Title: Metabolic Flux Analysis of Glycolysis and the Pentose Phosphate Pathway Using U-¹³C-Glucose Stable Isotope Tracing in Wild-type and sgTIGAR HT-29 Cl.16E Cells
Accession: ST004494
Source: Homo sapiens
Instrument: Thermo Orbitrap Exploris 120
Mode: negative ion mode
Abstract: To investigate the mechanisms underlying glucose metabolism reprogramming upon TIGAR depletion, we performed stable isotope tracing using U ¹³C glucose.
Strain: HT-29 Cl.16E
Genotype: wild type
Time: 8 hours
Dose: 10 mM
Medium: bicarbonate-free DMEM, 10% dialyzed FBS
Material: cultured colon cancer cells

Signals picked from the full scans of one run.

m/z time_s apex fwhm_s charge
134.0361 280 2.0e5 3 -
89.0244 281 8.0e5 5 1
91.0505 281 7.0e5 7 -
137.0356 281 6.0e5 2 -
116.0457 281 3.7e5 1 -
183.0606 281 3.5e5 4 -
135.0299 281 3.5e5 5 -
331.1137 281 2.3e5 3 -
110.0724 281 2.2e5 3 -
155.0592 281 2.2e5 2 -
428.2150 281 2.0e5 3 -
480.1228 281 8.0e5 3 1
319.0912 281 6.6e5 3 -
200.0678 281 4.3e5 4 -
136.0517 281 3.0e5 4 -
295.1024 281 2.6e5 3 -
356.9944 281 2.0e5 4 -
165.0404 281 1.5e6 4 1
107.0453 281 9.6e5 1 -
299.0972 281 7.2e5 2 -
737.2259 281 6.5e5 3 1
92.0345 281 3.8e5 5 -
399.0050 281 3.4e5 4 -
153.0282 281 2.8e5 2 -
219.0339 281 2.5e5 3 -
198.0132 281 2.0e5 2 -
253.1445 281 1.9e5 5 -
170.0572 281 1.9e6 3 -
308.0978 281 1.4e6 3 1
272.0864 281 1.0e6 3 -
171.0064 281 8.8e5 3 -
152.9959 281 8.3e5 3 -
288.0918 281 7.4e5 2 -
106.0419 281 6.3e5 1 -
213.0493 281 6.2e5 3 -
116.0457 281 5.9e5 2 -
562.1259 281 5.4e5 3 -
139.0434 281 5.3e5 4 -
168.0431 281 4.0e5 2 -
70.0298 281 3.8e5 2 -
289.0952 281 3.7e5 2 -
117.0298 281 3.2e5 2 -
75.0088 281 3.1e5 4 -
656.1081 281 3.0e5 2 -
77.0155 281 2.6e5 4 -
117.0491 281 2.3e5 2 -
243.0769 281 2.3e5 3 -
71.0251 281 2.2e5 2 -
274.9914 281 1.8e5 4 -
134.0563 282 1.5e6 2 -
76.0314 282 1.4e6 1 -
573.2195 282 1.3e6 2 1
388.1490 282 1.1e6 2 1
95.0251 282 8.8e5 2 1
655.2227 282 8.8e5 2 1
203.0866 282 6.6e5 4 -
135.0597 282 5.7e5 2 -
78.9590 282 5.7e5 4 -
257.0432 282 3.4e5 3 -
253.0094 282 3.4e5 3 -
784.1501 282 2.8e5 4 1
197.0220 282 2.6e5 3 -
830.3224 282 2.6e5 2 1
912.3255 282 2.3e5 2 -
428.1091 282 2.2e5 2 -
111.0200 282 1.9e5 3 -
274.0933 282 1.8e5 2 -
319.1268 282 7.7e5 3 1
245.0755 282 7.0e5 2 -
427.0874 282 6.3e5 5 2
112.0517 282 6.0e5 9 -
228.0643 282 5.7e5 2 -
192.0228 282 4.0e5 1 -
819.2289 282 3.0e5 3 1
324.0830 282 2.2e5 3 -
359.1588 282 2.0e5 2 -
259.0741 282 1.8e6 2 -
260.0775 282 1.3e6 2 -
168.9893 282 6.2e5 6 -
184.0591 282 5.9e5 3 -
299.1017 282 3.5e5 3 -
84.0455 282 3.3e5 2 -
264.0909 282 2.1e5 2 -
248.0856 282 1.9e5 3 -
72.0091 283 1.1e6 2 -
120.0316 283 2.4e5 42 -
246.0788 283 2.2e5 2 -
281.0868 283 1.4e6 3 -
361.1381 283 1.2e6 2 1
424.5791 283 9.5e5 5 2
364.1482 283 4.8e5 2 1
191.0195 283 4.2e5 1 -
275.0965 283 2.3e5 3 -
607.1474 283 2.2e5 2 -
273.0898 283 2.2e5 3 -
235.0733 283 1.8e6 2 -
195.0510 283 1.3e6 2 -
186.0384 283 1.2e6 5 -
236.0767 283 8.4e5 2 -
284.0968 283 5.3e5 3 -
282.0901 283 5.3e5 3 -
209.1547 283 3.7e5 5 -
283.0935 283 2.7e5 2 -
237.0800 283 8.8e5 2 -
458.1919 283 5.8e5 2 1
446.1515 283 4.7e5 2 1
144.0278 283 2.1e5 4 -
461.2019 284 2.0e5 3 -
192.0230 284 1.4e6 3 -
190.0162 284 1.1e6 2 -
191.0196 284 6.3e5 2 -
130.0874 284 3.7e5 15 -
187.0417 284 3.4e5 3 -
432.0476 284 2.6e5 4 1
161.9940 284 1.9e5 3 -
416.1445 284 4.8e5 7 -
377.0856 284 2.0e5 3 -
190.0163 285 1.1e6 3 -
520.1884 285 3.7e5 3 1
194.9059 285 2.7e5 3 -
146.9660 285 1.7e6 3 -
475.1669 285 2.8e5 3 1
350.0445 285 2.6e5 4 -
161.0455 285 2.3e5 1 -
596.0540 285 1.9e5 4 -
90.0188 286 3.4e5 2 -
415.1459 286 7.3e5 3 -
478.1414 286 8.8e5 4 1
87.0087 286 8.1e5 1 -
170.0572 286 6.1e5 2 -
90.0188 287 9.3e5 1 -
112.0517 287 5.3e5 14 -
117.0197 287 4.0e5 1 -
404.1046 287 4.1e5 6 -
286.1239 287 2.6e5 2 -
308.0988 287 1.7e6 2 1
311.1088 287 1.2e6 2 1
317.1289 287 8.5e5 2 -
318.1323 287 3.2e5 2 -
284.0988 287 2.9e5 3 -
172.0218 287 2.6e5 2 -
162.0683 287 2.1e5 2 -
367.1053 288 5.9e5 3 1
633.0354 288 3.7e5 19 -
136.0517 288 2.1e5 2 -
113.0244 288 1.9e5 2 -
170.0572 288 1.3e6 3 -
118.0510 288 1.2e6 3 1
117.0194 288 1.0e6 2 1
125.0244 288 7.1e5 2 -
469.0292 288 6.4e5 20 1
574.9936 288 5.9e5 19 1
85.0295 288 5.7e5 2 -
91.0505 288 5.6e5 5 -
155.0656 288 5.1e5 3 -
185.0762 288 4.0e5 2 -
137.0357 288 2.9e5 2 -
71.0138 288 2.8e5 2 -
97.0295 288 2.6e5 2 -
821.0029 288 2.4e5 5 -
696.9888 288 2.3e5 4 -
222.0619 288 2.0e5 3 -
301.1250 288 1.8e5 3 -
202.0788 288 9.9e5 3 1
177.0405 288 9.2e5 2 1
159.0299 288 7.9e5 2 1
99.0087 288 5.8e5 2 -
203.0866 288 5.5e5 2 -
89.0244 288 5.3e5 5 -
656.9967 288 5.2e5 19 1
427.0187 288 3.0e5 19 -
133.0143 288 2.9e5 3 -
672.9707 288 2.8e5 18 1
193.0353 288 1.9e5 3 -
129.0194 288 1.9e5 3 -
359.1195 289 1.1e6 2 1
101.0244 289 4.8e5 3 -
290.0882 289 2.1e5 3 1
105.0387 289 1.2e6 1 -
168.9893 289 5.8e5 4 -
410.9874 289 5.3e5 19 -
738.9998 289 3.6e5 14 1
72.9931 289 2.2e5 3 -
551.0324 289 5.3e5 20 -
492.9905 289 3.8e5 19 -
590.9676 289 2.2e5 19 -
614.9859 289 2.1e5 14 -
203.0231 289 1.8e5 22 -
387.0262 289 1.0e6 21 -
278.9814 290 3.5e5 2 -
345.0155 290 3.3e5 20 -
328.9843 290 2.4e5 19 -
74.0248 290 5.6e5 7 -
261.0286 290 2.1e5 3 -
116.9286 291 1.4e6 4 -
116.0717 291 3.2e5 8 -
116.9725 292 3.5e5 7 -
130.0874 292 3.1e5 1 -
116.9286 294 1.0e6 11 -
419.5780 294 1.9e5 4 1
116.9725 295 4.0e5 4 -
509.0218 295 2.4e5 19 -
130.0874 296 3.0e5 9 -
92.0345 297 1.9e5 3 -
168.9894 298 5.2e5 2 -
92.0345 298 1.9e5 2 -
116.9725 298 3.9e5 3 -
142.0203 298 3.5e5 5 -
292.0804 300 1.4e6 3 1
168.9894 300 5.2e5 2 -
168.0246 300 4.8e5 2 -
374.0834 300 2.5e5 3 -
314.0624 300 2.2e5 2 -
286.0603 300 4.2e5 2 -
134.8946 300 4.0e5 1 -
116.9725 301 3.4e5 1 -
201.0255 302 1.2e6 22 -
92.0345 302 1.9e5 2 -
134.8947 303 3.7e5 2 -
143.9915 303 8.1e5 17 -
168.9894 303 5.6e5 3 -
119.9470 303 2.0e5 17 -
116.9725 304 3.8e5 2 -
214.0486 304 5.4e5 1 -
265.0331 304 3.8e5 4 -
134.8947 304 3.9e5 2 -
116.9286 305 9.1e5 2 -
130.0874 305 3.1e5 3 -
168.9894 306 5.8e5 1 -
112.0517 306 5.0e5 8 -
91.0505 306 3.9e5 2 -
134.0472 306 2.1e5 4 -
154.0622 306 9.6e5 1 -
140.0118 306 6.9e5 1 -
134.8947 306 3.2e5 2 -
103.0037 306 2.6e5 4 -
114.0561 306 6.3e5 1 -
217.0030 306 5.1e5 58 -
542.0608 306 4.6e5 4 -
624.0640 306 2.9e5 2 1
195.0510 306 2.8e5 2 -
168.9894 306 6.4e5 4 -
185.0567 306 5.5e5 1 1
460.0578 306 5.3e5 4 -
89.0244 306 3.9e5 13 -
400.0366 306 3.2e5 4 1
158.0459 306 3.1e5 2 -
187.0634 306 2.9e5 1 -
133.0143 306 2.3e5 2 -
116.0628 307 2.3e5 2 -
189.0702 307 2.2e5 2 -
78.9589 307 1.1e6 3 -
114.0561 307 5.3e5 1 -
852.1304 307 3.5e5 2 1
556.1648 307 3.0e5 3 -
704.0983 307 2.1e5 2 -
152.9958 307 1.6e6 2 1
688.1242 307 1.5e6 2 1
533.0895 307 1.0e6 3 1
925.1621 307 7.3e5 2 1
615.0925 307 7.2e5 3 1
378.0547 307 6.4e5 4 1
770.1275 307 5.7e5 2 1
313.9739 307 4.5e5 2 -
903.1812 307 4.1e5 2 1
467.0603 307 3.6e5 2 -
236.0306 307 3.2e5 3 -
473.0682 307 3.0e5 3 1
779.0988 307 2.3e5 3 -
881.1980 307 2.0e5 2 -
454.0964 307 2.0e5 2 -
786.1014 307 1.9e5 2 1
202.0788 307 8.4e5 3 1
201.0711 307 7.7e5 4 -
666.1425 307 4.6e5 2 1
429.1044 307 4.4e5 2 1
697.0957 307 4.4e5 3 1
272.0072 307 3.8e5 3 -
195.0510 307 3.1e5 3 -
536.0641 307 2.1e5 3 -
568.2051 308 1.4e6 3 1
130.0874 308 3.6e5 8 -
435.1732 308 2.9e5 2 1
580.1650 308 2.6e5 2 1
555.0715 308 2.3e5 3 1
771.2843 308 2.3e5 2 -
203.0867 308 5.2e5 2 -
324.0937 308 2.5e5 2 -
607.1839 308 1.1e6 2 1
89.0244 308 4.1e5 2 -
443.1407 308 2.3e5 3 1
203.0231 308 2.3e5 19 -
154.0622 309 9.1e5 2 -
416.1449 309 6.9e5 2 -
179.0561 309 3.5e5 25 -
92.0345 309 2.3e5 4 -
502.9902 309 1.9e5 5 -
134.8947 309 4.9e5 2 -
116.9725 309 2.7e5 1 -
551.0324 310 2.4e5 5 1
492.9905 310 2.2e5 4 1
633.0354 310 1.9e5 4 -
410.9874 311 3.7e5 5 1
116.9725 311 3.5e5 3 -
223.0200 311 4.8e5 5 1
574.9936 311 2.9e5 4 1
305.0231 311 7.5e5 5 -
387.0262 311 5.6e5 5 -
469.0292 311 3.5e5 5 -
656.9968 311 2.6e5 4 1
194.9059 312 1.1e6 6 -
143.9915 312 7.4e5 5 -
345.0155 312 2.2e5 5 1
195.9058 312 1.9e5 5 -
447.0343 312 2.1e5 6 1
119.9470 312 1.9e5 5 -
116.9286 312 9.1e5 6 -
134.8947 313 4.0e5 1 -
596.0498 313 2.2e5 2 1
154.0622 313 1.0e6 2 -
514.0466 313 4.1e5 2 1
434.0500 313 2.3e5 2 1
607.1841 313 1.8e5 1 -
350.0403 314 1.4e6 5 1
521.9834 314 4.6e5 21 -
216.9812 314 4.5e5 2 -
701.0880 314 4.0e5 1 1
682.1163 314 2.5e5 4 -
723.0698 314 1.9e5 5 -
351.0725 314 8.7e5 3 -
679.1060 314 8.6e5 4 -
191.0194 314 6.5e5 1 -
334.0717 314 5.2e5 2 -
89.0244 314 5.1e5 16 -
352.0758 314 4.0e5 2 -
330.0549 314 3.4e5 4 -
683.1197 314 3.0e5 4 1
651.1160 314 2.6e5 3 -
128.0353 314 1.4e6 2 1
133.0143 314 8.3e5 3 -
346.0557 314 7.9e5 3 1
210.0884 314 6.6e5 2 -
168.9894 314 6.4e5 8 -
344.0322 314 5.1e5 4 -
277.1055 314 4.8e5 3 1
333.0754 314 3.6e5 3 1
305.0448 314 2.7e5 2 -
290.0728 315 1.8e6 3 1
639.1565 315 1.5e6 3 1
160.0074 315 1.5e6 2 1
78.9590 315 1.4e6 1 -
193.0263 315 1.3e6 1 1
177.0339 315 1.3e6 3 -
201.0711 315 1.2e6 4 1
276.1023 315 1.1e6 3 -
325.9908 315 9.8e5 2 -
408.0084 315 5.7e5 3 1
641.1632 315 5.7e5 3 1
613.1603 315 4.8e5 2 -
76.5195 315 4.6e5 3 -
195.0330 315 4.1e5 1 -
267.0721 315 3.7e5 3 -
966.2143 315 3.6e5 2 1
988.1959 315 3.6e5 2 1
283.2643 315 3.2e5 7 -
964.2077 315 3.0e5 3 1
673.0983 315 2.8e5 4 -
197.0398 315 2.7e5 2 -
663.1451 315 2.2e5 2 -
406.0017 315 1.8e6 3 1
191.0197 315 1.5e6 1 1
143.0462 315 1.5e6 2 1
659.1318 315 1.2e6 3 1
256.0850 315 9.9e5 3 1
312.0857 315 9.7e5 2 -
332.0720 315 8.3e5 4 -
111.0088 315 6.3e5 2 -
179.0462 315 5.2e5 2 -
615.1673 315 3.6e5 2 1
258.0917 315 3.3e5 2 1
112.0121 315 3.2e5 2 -
614.1633 315 3.2e5 2 -
116.0717 315 3.1e5 16 -
641.0906 315 2.8e5 47 -
1010.1772 315 2.8e5 3 -
228.0990 315 2.6e5 2 -
113.0155 315 2.6e5 2 -
231.0445 315 2.6e5 2 -
986.1898 315 2.5e5 3 1
653.1230 315 1.9e5 2 -
307.0746 315 1.9e6 2 -
657.1244 315 1.6e6 3 1
391.0928 315 9.4e5 2 1
309.0817 315 7.2e5 2 -
110.9853 315 4.8e5 2 -
135.0210 315 3.8e5 2 -
74.0248 315 3.4e5 37 -
196.0365 315 3.3e5 2 -
293.0827 315 3.1e5 2 -
212.0951 315 2.7e5 2 -
